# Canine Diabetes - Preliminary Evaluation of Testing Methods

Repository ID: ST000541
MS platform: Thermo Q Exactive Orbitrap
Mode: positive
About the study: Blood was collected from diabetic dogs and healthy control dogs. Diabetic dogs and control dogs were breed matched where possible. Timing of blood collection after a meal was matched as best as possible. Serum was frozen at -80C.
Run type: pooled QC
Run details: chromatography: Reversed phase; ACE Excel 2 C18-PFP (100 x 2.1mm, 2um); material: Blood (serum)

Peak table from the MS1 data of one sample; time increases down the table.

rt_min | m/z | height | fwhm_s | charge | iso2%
0.82 | 263.0519 | 2.6e5 | 2 | - | -
0.82 | 151.0275 | 2.5e5 | 3 | - | -
0.82 | 140.5384 | 1.6e6 | 3 | - | -
0.82 | 81.0335 | 1.1e6 | 2 | - | -
0.82 | 131.0699 | 6.7e5 | 6 | - | -
0.82 | 127.1115 | 5.0e5 | 23 | - | -
0.82 | 132.0349 | 4.2e5 | 3 | - | -
0.82 | 143.5431 | 3.8e5 | 2 | - | -
0.82 | 263.9917 | 2.5e5 | 2 | - | -
0.83 | 177.0864 | 1.4e6 | 2 | - | -
0.83 | 152.0466 | 9.6e5 | 3 | - | -
0.83 | 113.0596 | 9.6e5 | 176 | - | -
0.83 | 178.0529 | 6.8e5 | 2 | - | -
0.83 | 103.0390 | 4.8e5 | 4 | - | -
0.83 | 176.0662 | 3.5e5 | 2 | - | -
0.83 | 259.0750 | 3.0e5 | 1 | - | -
0.83 | 123.1166 | 2.5e5 | 8 | - | -
0.83 | 182.0476 | 1.7e6 | 2 | - | -
0.83 | 147.0649 | 1.3e6 | 6 | - | -
0.83 | 122.5277 | 9.6e5 | 3 | - | -
0.83 | 134.0443 | 8.7e5 | 3 | - | -
0.83 | 127.0752 | 8.6e5 | 104 | - | -
0.83 | 193.0700 | 5.7e5 | 2 | - | -
0.83 | 263.0865 | 4.6e5 | 3 | - | -
0.83 | 237.0615 | 4.3e5 | 1 | - | -
0.83 | 215.0520 | 3.0e5 | 2 | - | -
0.83 | 248.1234 | 2.7e5 | 2 | - | -
0.83 | 102.0549 | 1.3e6 | 3 | - | -
0.83 | 155.0282 | 6.4e5 | 2 | - | -
0.84 | 177.0407 | 4.4e5 | 1 | - | -
0.84 | 156.0261 | 3.2e5 | 2 | - | -
0.84 | 244.0786 | 3.1e5 | 3 | - | -
0.84 | 210.0967 | 2.5e5 | 2 | - | -
0.84 | 173.0419 | 5.8e5 | 3 | - | -
0.84 | 133.0493 | 1.6e6 | 3 | - | -
0.84 | 130.0616 | 1.1e6 | 1 | - | -
0.84 | 154.0263 | 1.1e6 | 2 | - | -
0.84 | 192.5751 | 9.3e5 | 1 | - | -
0.84 | 175.1073 | 4.5e5 | 2 | - | -
0.84 | 71.0726 | 2.8e5 | 1 | - | -
0.84 | 191.1494 | 2.6e5 | 1 | - | -
0.85 | 112.0502 | 4.8e5 | 2 | - | -
0.85 | 277.0885 | 3.6e5 | 2 | - | -
0.85 | 315.0855 | 2.8e5 | 2 | - | -
0.85 | 160.0341 | 9.0e5 | 2 | - | -
0.85 | 188.1751 | 7.3e5 | 2 | - | -
0.85 | 384.1435 | 5.6e5 | 1 | - | -
0.85 | 200.0226 | 6.4e5 | 2 | - | -
0.85 | 132.1012 | 4.1e5 | 1 | - | -
0.85 | 250.1070 | 3.8e5 | 1 | - | -
0.85 | 257.0734 | 3.3e5 | 2 | - | -
0.86 | 246.1438 | 6.6e5 | 2 | - | -
0.86 | 365.1045 | 5.8e5 | 2 | - | -
0.86 | 221.1129 | 3.7e5 | 2 | - | -
0.86 | 188.1023 | 3.2e5 | 2 | - | -
0.86 | 151.0472 | 1.2e6 | 1 | - | -
0.86 | 171.0510 | 3.0e5 | 2 | - | -
0.86 | 159.0625 | 2.6e5 | 2 | - | -
0.86 | 81.5205 | 8.4e5 | 3 | - | -
0.86 | 91.0275 | 4.9e5 | 6 | - | -
0.86 | 124.5252 | 3.6e5 | 3 | - | -
0.86 | 103.0501 | 2.9e5 | 7 | - | -
0.86 | 407.1627 | 2.6e5 | 1 | - | -
0.87 | 102.0336 | 6.4e5 | 6 | - | -
0.87 | 172.9560 | 2.6e5 | 2 | - | -
0.87 | 199.0628 | 2.5e5 | 2 | - | -
0.87 | 130.9652 | 4.3e5 | 6 | - | -
0.87 | 117.5358 | 2.4e5 | 2 | - | -
0.87 | 116.1062 | 6.6e5 | 1 | - | -
0.87 | 161.0917 | 5.6e5 | 2 | - | -
0.87 | 167.0125 | 5.6e5 | 13 | - | -
0.87 | 260.1344 | 4.3e5 | 1 | - | -
0.87 | 148.9758 | 4.1e5 | 5 | - | -
0.87 | 219.0970 | 3.4e5 | 3 | - | -
0.87 | 249.1550 | 1.3e6 | 1 | 1 | -
0.87 | 278.0797 | 8.1e5 | 2 | 1 | -
0.87 | 342.0137 | 5.3e5 | 7 | 1 | -
0.88 | 193.1541 | 1.5e6 | 1 | 1 | -
0.88 | 148.0964 | 1.4e6 | 2 | 1 | -
0.88 | 106.0861 | 9.9e5 | 2 | - | -
0.88 | 158.9610 | 6.6e5 | 5 | - | -
0.88 | 239.0631 | 6.3e5 | 3 | - | -
0.88 | 143.0701 | 4.7e5 | 125 | - | -
0.88 | 113.9640 | 3.2e5 | 5 | - | -
0.88 | 266.1641 | 2.4e5 | 1 | - | -
0.88 | 79.0178 | 1.9e6 | 4 | - | -
0.88 | 181.1536 | 4.5e5 | 1 | - | -
0.88 | 207.1447 | 1.6e6 | 2 | 1 | -
0.88 | 154.0583 | 8.0e5 | 3 | - | -
0.88 | 157.5364 | 2.9e5 | 2 | - | -
0.88 | 170.0323 | 2.8e5 | 2 | - | -
0.89 | 173.1279 | 3.2e5 | 2 | - | -
0.89 | 171.9916 | 3.1e5 | 5 | - | -
0.89 | 152.0372 | 1.5e6 | 2 | 1 | 5
0.89 | 162.0757 | 1.5e6 | 2 | 1 | -
0.89 | 533.1296 | 7.2e5 | 2 | 1 | -
0.89 | 448.1243 | 4.9e5 | 2 | 1 | -
0.89 | 127.0501 | 2.8e5 | 2 | - | -
0.89 | 148.5310 | 2.5e5 | 2 | - | -
0.89 | 88.0231 | 1.2e6 | 3 | - | -
0.89 | 276.1182 | 1.1e6 | 2 | 1 | -
0.89 | 245.1348 | 8.1e5 | 2 | - | -
0.89 | 339.0369 | 7.8e5 | 3 | 1 | -
0.89 | 128.0705 | 5.5e5 | 4 | - | -
0.90 | 207.1697 | 4.7e5 | 2 | - | -
0.90 | 98.0573 | 3.3e5 | 2 | - | -
0.90 | 391.0227 | 3.1e5 | 3 | - | -
0.90 | 123.1166 | 2.6e5 | 14 | - | -
0.90 | 117.0545 | 7.1e5 | 20 | - | -
0.91 | 430.1140 | 1.2e6 | 2 | 1 | -
0.91 | 191.1020 | 8.7e5 | 3 | - | -
0.91 | 279.1179 | 5.8e5 | 3 | - | -
0.91 | 128.0758 | 3.3e5 | 2 | - | -
0.91 | 292.1130 | 8.2e5 | 4 | - | -
0.91 | 109.1010 | 4.5e5 | 24 | - | -
0.91 | 90.0912 | 3.0e5 | 2 | - | -
0.91 | 88.0231 | 1.1e6 | 2 | - | -
0.91 | 190.1180 | 9.1e5 | 2 | - | -
0.91 | 81.5205 | 6.9e5 | 6 | - | -
0.91 | 152.0217 | 6.7e5 | 2 | - | -
0.91 | 86.0712 | 4.3e5 | 2 | - | -
0.91 | 120.0235 | 3.5e5 | 12 | - | -
0.91 | 243.1445 | 2.8e5 | 2 | - | -
0.91 | 367.9902 | 2.4e5 | 3 | - | -
0.92 | 459.0676 | 4.8e5 | 2 | 1 | -
0.92 | 344.0121 | 4.1e5 | 6 | - | -
0.92 | 179.0477 | 3.6e5 | 2 | - | -
0.92 | 213.1226 | 3.3e5 | 2 | - | -
0.92 | 70.0125 | 7.7e5 | 3 | - | -
0.92 | 86.0599 | 4.3e5 | 7 | - | -
0.92 | 174.0115 | 3.7e5 | 5 | - | -
0.92 | 237.1804 | 2.5e5 | 1 | - | -
0.92 | 184.0598 | 2.6e5 | 3 | - | -
0.93 | 251.1130 | 3.2e5 | 2 | - | -
0.93 | 347.0148 | 1.3e6 | 8 | 1 | -
0.93 | 323.2158 | 8.4e5 | 2 | 1 | -
0.93 | 406.1558 | 6.4e5 | 2 | - | -
0.93 | 184.0935 | 6.3e5 | 2 | - | -
0.93 | 609.1451 | 5.4e5 | 2 | 1 | -
0.93 | 299.1590 | 4.2e5 | 2 | - | -
0.93 | 337.0604 | 2.6e5 | 8 | - | -
0.93 | 231.1445 | 2.5e5 | 3 | - | -
0.93 | 173.0916 | 1.2e6 | 4 | - | -
0.93 | 162.3279 | 2.9e5 | 1 | - | -
0.94 | 146.0807 | 4.7e5 | 3 | - | -
0.94 | 163.1094 | 1.5e6 | 2 | - | -
0.94 | 169.1219 | 3.0e5 | 23 | - | -
0.95 | 160.0600 | 2.0e6 | 3 | 1 | -
0.95 | 355.0105 | 9.1e5 | 2 | 1 | 65
0.95 | 102.0544 | 7.5e5 | 18 | - | -
0.95 | 638.0981 | 6.1e5 | 3 | 1 | 10
0.95 | 623.1327 | 4.1e5 | 3 | 1 | -
0.95 | 359.0072 | 3.6e5 | 2 | - | -
0.95 | 247.0919 | 5.1e5 | 4 | - | -
0.95 | 88.0389 | 3.6e5 | 3 | - | -
0.95 | 168.0324 | 3.1e5 | 4 | - | -
0.95 | 132.0653 | 1.1e6 | 3 | - | -
0.96 | 134.0444 | 5.8e5 | 9 | - | -
0.96 | 127.0498 | 4.3e5 | 2 | - | -
0.96 | 123.0107 | 3.9e5 | 3 | - | -
0.96 | 331.0431 | 1.7e6 | 8 | - | -
0.96 | 111.0390 | 3.4e5 | 8 | - | -
0.97 | 153.0213 | 9.9e5 | 3 | 1 | -
0.97 | 219.0968 | 3.1e5 | 3 | - | -
0.97 | 108.5362 | 2.8e5 | 10 | - | -
0.97 | 115.0752 | 1.0e6 | 85 | - | -
0.97 | 191.0182 | 2.4e5 | 3 | - | -
0.97 | 118.5255 | 3.0e5 | 4 | - | -
0.98 | 143.0813 | 1.6e6 | 2 | - | -
0.98 | 184.0713 | 5.1e5 | 2 | - | -
0.98 | 199.1688 | 3.3e5 | 16 | - | -
0.98 | 148.0964 | 6.3e5 | 4 | - | -
0.99 | 257.1600 | 6.5e5 | 2 | 1 | -
0.99 | 305.2063 | 4.6e5 | 2 | 1 | -
0.99 | 109.5203 | 3.5e5 | 4 | - | -
0.99 | 204.0432 | 8.5e5 | 2 | 1 | -
0.99 | 219.1697 | 2.7e5 | 3 | - | -
0.99 | 103.0388 | 1.1e6 | 3 | 1 | -
0.99 | 139.5307 | 5.4e5 | 2 | - | -
0.99 | 185.0416 | 4.7e5 | 2 | - | -
0.99 | 151.0392 | 4.0e5 | 2 | - | -
0.99 | 130.5257 | 3.6e5 | 2 | - | -
0.99 | 142.0336 | 3.1e5 | 2 | - | -
1.00 | 192.0319 | 1.0e6 | 4 | 1 | 6
1.00 | 70.0126 | 7.0e5 | 5 | - | -
1.00 | 185.0301 | 5.1e5 | 2 | - | -
1.01 | 84.0802 | 2.8e5 | 3 | - | -
1.01 | 182.0574 | 5.1e5 | 4 | - | -
1.01 | 120.9806 | 3.9e5 | 13 | - | -
1.01 | 74.0600 | 3.7e5 | 9 | - | -
1.01 | 203.0406 | 3.0e5 | 2 | - | -
1.01 | 309.1779 | 2.6e5 | 2 | 1 | -
1.02 | 100.0327 | 3.6e5 | 7 | - | -
1.02 | 212.1123 | 3.2e5 | 3 | - | -
1.02 | 88.0231 | 1.8e6 | 8 | - | -
1.02 | 184.9851 | 4.4e5 | 12 | - | -
1.02 | 150.0139 | 3.5e5 | 12 | - | -
1.02 | 158.9606 | 2.4e5 | 5 | - | -
1.03 | 229.1289 | 9.8e5 | 2 | 1 | -
1.03 | 130.0497 | 7.0e5 | 5 | 1 | -
1.03 | 354.0111 | 3.5e5 | 4 | - | -
1.03 | 162.0069 | 3.1e5 | 9 | - | -
1.03 | 146.5381 | 2.9e5 | 2 | - | -
1.03 | 122.0191 | 3.8e5 | 14 | - | -
1.03 | 158.0024 | 3.6e5 | 12 | - | -
1.03 | 261.1803 | 3.0e5 | 4 | - | -
1.04 | 189.1228 | 5.6e5 | 2 | - | -
1.04 | 128.0190 | 3.4e5 | 13 | - | -
1.04 | 188.0912 | 5.0e5 | 2 | - | -
1.04 | 116.5099 | 2.6e5 | 2 | - | -
1.04 | 232.1283 | 2.5e5 | 2 | - | -
1.05 | 146.0443 | 7.0e5 | 3 | - | -
1.05 | 229.1177 | 5.7e5 | 2 | 1 | -
1.05 | 143.0813 | 8.1e5 | 3 | - | -
1.05 | 173.1645 | 5.6e5 | 2 | - | -
1.05 | 244.1282 | 2.9e5 | 2 | - | -
1.06 | 134.0229 | 3.2e5 | 2 | - | -
1.06 | 148.0601 | 1.8e6 | 2 | 1 | -
1.06 | 106.0498 | 3.4e5 | 2 | - | -
1.06 | 190.1069 | 2.8e5 | 3 | - | -
1.06 | 193.0283 | 4.1e5 | 3 | - | -
1.07 | 179.0222 | 1.4e6 | 2 | - | -
1.07 | 226.1180 | 7.8e5 | 2 | 1 | -
1.07 | 105.5360 | 7.1e5 | 2 | - | -
1.07 | 220.0486 | 4.9e5 | 3 | - | -
1.07 | 167.0290 | 4.9e5 | 3 | - | -
1.07 | 237.0890 | 2.7e5 | 2 | - | -
1.07 | 114.0437 | 1.4e6 | 2 | - | -
1.07 | 176.9841 | 1.1e6 | 3 | - | -
1.07 | 198.0869 | 1.0e6 | 2 | 1 | -
1.07 | 237.0638 | 9.4e5 | 2 | 1 | -
1.07 | 178.0528 | 9.2e5 | 2 | 1 | 10
1.07 | 98.5119 | 8.0e5 | 2 | - | -
1.07 | 125.5515 | 7.7e5 | 2 | - | -
1.07 | 117.0441 | 6.4e5 | 2 | - | -
1.07 | 108.5403 | 4.0e5 | 2 | - | -
1.07 | 105.5400 | 4.0e5 | 2 | - | -
1.07 | 116.5465 | 2.0e6 | 2 | - | -
1.07 | 107.0196 | 7.0e5 | 2 | - | -
1.07 | 197.0758 | 6.3e5 | 2 | - | -
1.07 | 113.9636 | 5.2e5 | 3 | - | -
1.07 | 126.0662 | 4.4e5 | 2 | - | -
1.07 | 177.0699 | 3.4e5 | 2 | - | -
1.07 | 88.0390 | 3.2e5 | 7 | - | -
1.07 | 134.0593 | 3.1e5 | 2 | - | -
1.08 | 87.5254 | 1.3e6 | 3 | - | -
1.08 | 96.0330 | 9.1e5 | 2 | - | -
1.08 | 246.1076 | 4.8e5 | 2 | - | -
1.08 | 99.0334 | 1.3e6 | 3 | - | -
1.08 | 230.0952 | 6.7e5 | 2 | - | -
1.08 | 175.0708 | 5.4e5 | 3 | - | -
1.08 | 246.0897 | 2.9e5 | 2 | - | -
1.08 | 78.5201 | 2.7e5 | 2 | - | -
1.08 | 249.1072 | 6.7e5 | 2 | - | -
1.08 | 176.1276 | 2.6e5 | 2 | - | -
1.08 | 292.1492 | 2.6e5 | 1 | - | -
1.09 | 134.1171 | 2.5e5 | 1 | - | -
1.09 | 131.1175 | 1.4e6 | 2 | - | -
1.09 | 390.1890 | 2.6e5 | 1 | - | -
1.10 | 140.0677 | 1.9e6 | 3 | - | -
1.10 | 463.0878 | 5.8e5 | 2 | 1 | -
1.10 | 113.0233 | 3.3e5 | 107 | - | -
1.10 | 162.0500 | 2.8e5 | 2 | - | -
1.10 | 73.0778 | 2.8e5 | 2 | - | -
1.10 | 114.0912 | 2.7e5 | 90 | - | -
1.10 | 202.0381 | 8.5e5 | 4 | - | -
1.10 | 319.1167 | 2.7e5 | 2 | - | -
1.10 | 235.1644 | 5.8e5 | 2 | - | -
1.11 | 189.1227 | 6.9e5 | 2 | - | -
1.11 | 448.1227 | 4.4e5 | 2 | - | -
1.11 | 191.1020 | 3.3e5 | 3 | - | -
1.11 | 146.0921 | 4.5e5 | 2 | - | -
1.11 | 231.1332 | 3.3e5 | 2 | - | -
1.11 | 174.1121 | 3.1e5 | 2 | - | -
1.11 | 120.9799 | 2.6e5 | 1 | - | -
1.12 | 204.0432 | 3.4e5 | 2 | - | -
1.13 | 131.0812 | 1.0e6 | 10 | - | -
1.13 | 298.1308 | 1.9e6 | 2 | 1 | -
1.13 | 81.5205 | 6.0e5 | 4 | - | -
1.13 | 195.0872 | 3.4e5 | 3 | - | -
1.13 | 109.5207 | 3.1e5 | 2 | - | -
1.13 | 70.0125 | 7.4e5 | 4 | - | -
1.13 | 293.2307 | 2.9e5 | 3 | - | -
1.13 | 132.0653 | 2.0e6 | 2 | 1 | -
1.13 | 120.0232 | 2.7e5 | 2 | - | -
1.14 | 187.0709 | 1.4e6 | 10 | - | -
1.14 | 159.0759 | 5.9e5 | 9 | - | -
1.14 | 129.1018 | 4.5e5 | 2 | - | -
1.14 | 158.0027 | 2.9e5 | 3 | - | -
1.14 | 128.0190 | 2.8e5 | 3 | - | -
1.14 | 226.1099 | 2.7e5 | 1 | - | -
1.14 | 317.0544 | 3.5e5 | 6 | - | -
1.14 | 175.5328 | 3.4e5 | 2 | - | -
1.14 | 122.0187 | 3.3e5 | 3 | - | -
1.14 | 150.0141 | 2.7e5 | 3 | - | -
1.15 | 104.0705 | 8.1e5 | 2 | - | -
1.15 | 79.0211 | 4.1e5 | 1 | - | -
1.16 | 176.1025 | 9.4e5 | 2 | - | -
1.16 | 173.0917 | 1.8e6 | 1 | 1 | -
1.16 | 193.0016 | 1.9e6 | 5 | - | -
1.16 | 142.0860 | 1.6e6 | 2 | 1 | -
1.16 | 237.0274 | 4.0e5 | 4 | - | -
1.16 | 246.1075 | 3.5e5 | 2 | - | -
1.16 | 150.0393 | 3.2e5 | 2 | - | -
1.16 | 119.5193 | 3.1e5 | 4 | - | -
1.16 | 177.0240 | 2.9e5 | 5 | - | -
1.16 | 128.5245 | 2.5e5 | 4 | - | -
1.17 | 130.5255 | 2.1e6 | 5 | - | -
1.17 | 187.1073 | 1.4e6 | 2 | 1 | -
1.17 | 76.0393 | 1.0e6 | 2 | - | -
1.17 | 140.0316 | 1.0e6 | 2 | - | -
1.17 | 110.0122 | 5.1e5 | 4 | - | -
1.17 | 128.9857 | 5.1e5 | 5 | - | -
1.17 | 155.0279 | 4.9e5 | 4 | - | -
1.17 | 100.0391 | 4.6e5 | 5 | - | -
1.17 | 219.1332 | 4.1e5 | 2 | - | -
1.17 | 219.0168 | 3.9e5 | 5 | - | -
1.17 | 265.0223 | 3.6e5 | 5 | - | -
1.17 | 74.0235 | 3.3e5 | 3 | - | -
1.17 | 152.0694 | 3.2e5 | 4 | - | -
1.17 | 188.0914 | 3.1e5 | 2 | - | -
1.17 | 201.0064 | 2.6e5 | 4 | - | -
1.17 | 139.5308 | 1.5e6 | 4 | - | -
1.17 | 94.0651 | 8.3e5 | 5 | 1 | -
1.17 | 153.0135 | 6.4e5 | 5 | - | -
1.17 | 165.0067 | 5.8e5 | 5 | - | -
1.17 | 146.9961 | 5.8e5 | 5 | - | -
1.17 | 178.0528 | 4.9e5 | 3 | - | -
1.17 | 134.1173 | 4.7e5 | 2 | - | -
1.17 | 296.1048 | 2.8e5 | 6 | - | -
1.18 | 112.5256 | 6.9e5 | 5 | - | -
1.18 | 88.0389 | 3.2e5 | 9 | - | -
1.18 | 188.0226 | 1.4e6 | 5 | 1 | -
1.18 | 170.0121 | 1.4e6 | 5 | 1 | -
1.18 | 152.0016 | 8.1e5 | 5 | - | -
1.18 | 91.0389 | 7.3e5 | 2 | - | -
1.18 | 98.9841 | 5.5e5 | 5 | - | -
1.18 | 117.0249 | 2.9e5 | 5 | - | -
1.18 | 194.0398 | 2.5e5 | 6 | - | -
1.19 | 115.5300 | 7.2e5 | 5 | - | -
1.19 | 94.5150 | 1.1e6 | 5 | - | -
1.19 | 247.0917 | 4.0e5 | 5 | - | -
1.19 | 174.0120 | 2.8e5 | 4 | - | -
1.19 | 124.0336 | 7.5e5 | 5 | - | -
1.20 | 233.9816 | 5.0e5 | 4 | - | -
1.20 | 133.0605 | 3.2e5 | 2 | - | -
1.20 | 85.5096 | 2.7e5 | 5 | - | -
1.21 | 91.0389 | 9.9e5 | 2 | - | -
1.21 | 89.0345 | 2.9e5 | 303 | - | -
1.21 | 135.0026 | 1.2e6 | 5 | - | -
1.21 | 176.0294 | 9.4e5 | 5 | 1 | -
1.21 | 212.1024 | 8.1e5 | 2 | 1 | -
1.21 | 99.5122 | 3.6e5 | 5 | - | -
1.21 | 244.1112 | 2.8e5 | 1 | - | -
1.21 | 191.0480 | 1.5e6 | 2 | 1 | 5
1.21 | 98.5120 | 7.9e5 | 5 | - | -
1.21 | 219.0969 | 5.5e5 | 2 | - | -
1.21 | 132.1016 | 4.9e5 | 2 | - | -
1.21 | 113.9636 | 4.5e5 | 36 | - | -
1.21 | 262.1278 | 4.2e5 | 2 | - | -
1.21 | 126.5363 | 3.4e5 | 5 | - | -
1.21 | 156.1016 | 3.4e5 | 2 | - | -
1.21 | 225.0343 | 3.2e5 | 5 | 1 | -
1.21 | 104.0220 | 2.6e5 | 5 | - | -
1.22 | 106.0230 | 1.6e6 | 5 | - | -
1.22 | 175.1074 | 7.2e5 | 2 | 1 | -
1.22 | 141.0656 | 2.1e6 | 2 | 1 | -
1.22 | 216.0173 | 6.6e5 | 6 | - | -
1.23 | 124.0391 | 3.2e5 | 4 | - | -
1.23 | 162.0070 | 3.4e5 | 145 | - | -
1.24 | 157.0968 | 1.2e6 | 2 | 1 | -
1.26 | 175.0310 | 1.5e6 | 4 | 2 | -
1.26 | 117.0169 | 7.0e5 | 2 | - | -
1.26 | 105.5089 | 3.8e5 | 2 | - | -
1.26 | 166.0257 | 9.9e5 | 4 | - | -
1.26 | 318.1649 | 7.3e5 | 2 | 1 | -
1.26 | 95.0161 | 3.2e5 | 3 | - | -
1.27 | 291.1543 | 9.1e5 | 2 | 1 | -
1.27 | 84.0806 | 3.6e5 | 3 | - | -
1.27 | 111.0391 | 3.2e5 | 15 | - | -
1.27 | 116.5281 | 2.5e5 | 2 | - | -
1.27 | 152.0677 | 3.1e5 | 3 | - | -
1.28 | 259.0917 | 9.0e5 | 3 | 1 | -
1.28 | 211.0683 | 3.8e5 | 3 | - | -
1.29 | 219.1333 | 5.5e5 | 3 | 1 | -
1.29 | 184.0576 | 2.8e5 | 3 | - | -
1.29 | 127.0339 | 4.8e5 | 2 | - | -
1.30 | 110.0600 | 7.8e5 | 3 | - | -
1.30 | 167.0125 | 6.8e5 | 35 | - | -
1.31 | 148.0599 | 2.9e5 | 3 | - | -
1.32 | 337.0133 | 8.5e5 | 11 | - | -
1.32 | 246.1439 | 2.7e5 | 3 | - | -
1.33 | 102.0338 | 1.0e6 | 30 | - | -
1.34 | 247.0917 | 1.1e6 | 3 | 1 | -
1.34 | 172.5415 | 4.6e5 | 3 | 2 | -
1.35 | 269.0736 | 4.0e5 | 3 | - | -
1.35 | 113.0344 | 1.3e6 | 3 | 1 | -
1.35 | 122.0191 | 4.4e5 | 30 | - | -
1.35 | 150.0140 | 3.8e5 | 31 | - | -
1.35 | 74.0600 | 3.1e5 | 63 | - | -
